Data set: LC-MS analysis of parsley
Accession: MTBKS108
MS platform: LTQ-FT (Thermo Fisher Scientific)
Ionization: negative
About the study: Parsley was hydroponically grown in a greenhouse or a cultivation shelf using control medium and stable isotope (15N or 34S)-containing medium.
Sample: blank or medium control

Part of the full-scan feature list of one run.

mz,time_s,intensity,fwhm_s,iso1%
480.449,3666,1.1e3,44,-
613.904,3666,1.1e3,22,-
552.516,3666,9.5e2,41,-
690.632,3666,9.4e2,55,-
649.997,3673,1.2e3,15,-
581.588,3677,1.4e3,11,-
581.606,3684,1.9e3,18,-
526.216,3684,1.7e3,22,-
650.028,3684,1.5e3,22,-
480.458,3684,1.3e3,41,-
613.916,3684,1.2e3,18,-
736.695,3684,1.2e3,63,-
690.654,3684,9.8e2,18,-
552.526,3684,9.7e2,22,-
442.022,3684,8.7e2,34,-
480.470,3695,9.8e2,15,-
526.226,3699,1.5e3,22,-
690.650,3707,9.2e2,59,-
1381.261,3710,9.9e2,41,-
442.026,3710,8.3e2,80,-
1105.023,3710,7.9e2,41,-
581.606,3714,1.6e3,22,-
325.185,3729,2.0e3,43,-
480.463,3729,1.4e3,65,-
736.704,3729,1.3e3,69,-
690.661,3729,1.2e3,65,-
480.445,3736,1.2e3,32,-
650.015,3740,1.7e3,21,-
613.902,3740,1.3e3,17,-
1105.006,3740,9.3e2,65,-
442.013,3740,8.7e2,21,-
850.013,3740,8.3e2,91,-
581.591,3743,1.8e3,21,-
225.150,3743,1.6e3,24,-
736.683,3743,1.2e3,58,-
225.149,3747,1.3e3,32,-
526.220,3750,1.9e3,50,-
650.035,3750,1.9e3,21,-
613.923,3750,1.4e3,50,-
552.532,3750,1.0e3,65,-
